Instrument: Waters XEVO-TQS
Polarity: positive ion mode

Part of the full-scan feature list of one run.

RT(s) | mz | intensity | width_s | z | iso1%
930 | 136.824 | 8.2e6 | 13 | - | -
930 | 109.222 | 8.1e6 | 13 | - | -
931 | 576.971 | 1.0e7 | 37 | - | -
932 | 194.075 | 1.3e7 | 162 | - | -
932 | 151.361 | 1.1e7 | 50 | - | -
932 | 149.696 | 1.1e7 | 32 | - | -
932 | 107.236 | 9.8e6 | 17 | - | -
932 | 137.208 | 8.4e6 | 9 | - | -
933 | 101.088 | 1.4e7 | 100 | - | -
933 | 204.513 | 1.3e7 | 148 | - | -
933 | 95.324 | 1.0e7 | 31 | - | -
933 | 135.031 | 9.7e6 | 8 | - | -
933 | 80.850 | 9.7e6 | 9 | - | -
933 | 108.069 | 8.3e6 | 9 | - | -
934 | 180.371 | 1.6e7 | 262 | - | -
934 | 180.307 | 1.6e7 | 303 | - | -
934 | 100.832 | 1.2e7 | 104 | - | -
934 | 118.060 | 1.1e7 | 33 | - | -
934 | 151.297 | 1.1e7 | 72 | - | -
934 | 114.409 | 8.4e6 | 14 | - | -
935 | 631.903 | 9.8e6 | 30 | - | -
935 | 176.849 | 9.1e6 | 8 | - | -
935 | 137.016 | 8.5e6 | 11 | - | -
936 | 576.907 | 1.2e7 | 55 | - | -
936 | 150.592 | 9.5e6 | 14 | - | -
936 | 136.888 | 8.8e6 | 9 | - | -
937 | 157.637 | 1.7e7 | 297 | - | -
937 | 395.458 | 1.2e7 | 9 | - | -
937 | 225.389 | 9.3e6 | 8 | - | -
937 | 107.300 | 9.3e6 | 20 | - | -
937 | 193.819 | 8.7e6 | 31 | - | -
938 | 576.139 | 1.9e7 | 84 | - | -
938 | 165.770 | 1.4e7 | 268 | - | -
938 | 576.843 | 1.2e7 | 53 | - | -
938 | 779.216 | 8.7e6 | 9 | - | -
938 | 779.408 | 8.5e6 | 8 | - | -
939 | 82.772 | 1.0e7 | 17 | - | -
939 | 82.964 | 8.8e6 | 6 | - | -
939 | 218.921 | 8.4e6 | 9 | - | -
940 | 576.395 | 2.0e7 | 80 | - | -
940 | 206.434 | 1.0e7 | 39 | - | -
940 | 194.779 | 9.7e6 | 15 | - | -
940 | 109.158 | 8.1e6 | 13 | - | -
941 | 576.459 | 1.9e7 | 86 | - | -
941 | 178.834 | 1.0e7 | 10 | - | -
941 | 224.877 | 9.3e6 | 12 | - | -
941 | 577.419 | 8.8e6 | 9 | - | -
941 | 219.241 | 7.7e6 | 16 | - | -
942 | 576.331 | 2.0e7 | 80 | - | -
942 | 158.469 | 8.0e6 | 6 | - | -
943 | 576.203 | 1.9e7 | 91 | - | -
943 | 182.164 | 1.1e7 | 96 | - | -
943 | 56.705 | 1.0e7 | 48 | - | -
943 | 282.124 | 9.5e6 | 41 | - | -
943 | 137.080 | 8.9e6 | 16 | - | -
943 | 137.144 | 8.7e6 | 26 | - | -
943 | 586.063 | 8.6e6 | 16 | - | -
943 | 705.656 | 8.0e6 | 12 | - | -
944 | 158.021 | 1.9e7 | 390 | - | -
944 | 575.883 | 1.2e7 | 74 | - | -
944 | 276.745 | 1.0e7 | 36 | - | -
944 | 82.900 | 9.6e6 | 6 | - | -
944 | 577.035 | 8.1e6 | 10 | - | -
945 | 158.149 | 1.9e7 | 387 | - | -
945 | 157.701 | 1.7e7 | 383 | - | -
945 | 165.642 | 1.2e7 | 149 | - | -
945 | 282.252 | 9.8e6 | 17 | - | -
945 | 81.107 | 9.1e6 | 11 | - | -
945 | 779.152 | 9.1e6 | 32 | - | -
945 | 84.693 | 8.9e6 | 34 | - | -
945 | 162.952 | 8.0e6 | 19 | - | -
946 | 576.715 | 1.5e7 | 83 | - | -
946 | 176.977 | 1.1e7 | 20 | - | -
946 | 163.080 | 9.7e6 | 13 | - | -
946 | 182.228 | 9.5e6 | 29 | - | -
946 | 150.336 | 9.2e6 | 18 | - | -
946 | 194.459 | 8.9e6 | 9 | - | -
946 | 81.171 | 8.8e6 | 25 | - | -
946 | 82.836 | 8.7e6 | 8 | - | -
946 | 705.464 | 8.4e6 | 13 | - | -
946 | 136.952 | 8.3e6 | 19 | - | -
947 | 576.651 | 1.6e7 | 85 | - | -
947 | 79.698 | 1.3e7 | 173 | - | -
947 | 81.042 | 1.1e7 | 30 | - | -
947 | 177.297 | 9.9e6 | 16 | - | -
947 | 107.236 | 9.2e6 | 9 | - | -
947 | 282.316 | 9.0e6 | 54 | - | -
947 | 83.028 | 8.9e6 | 14 | - | -
947 | 179.090 | 8.2e6 | 4 | - | -
948 | 576.587 | 1.8e7 | 87 | - | -
948 | 225.197 | 1.0e7 | 24 | - | -
948 | 117.995 | 1.0e7 | 41 | - | -
948 | 779.280 | 9.7e6 | 23 | - | -
948 | 118.252 | 8.6e6 | 13 | - | -
949 | 83.156 | 1.0e7 | 72 | - | -
949 | 179.154 | 8.3e6 | 30 | - | -
949 | 136.439 | 7.9e6 | 6 | - | -
950 | 122.350 | 1.6e7 | 280 | - | -
950 | 114.409 | 1.0e7 | 8 | - | -
950 | 282.188 | 1.0e7 | 77 | - | -
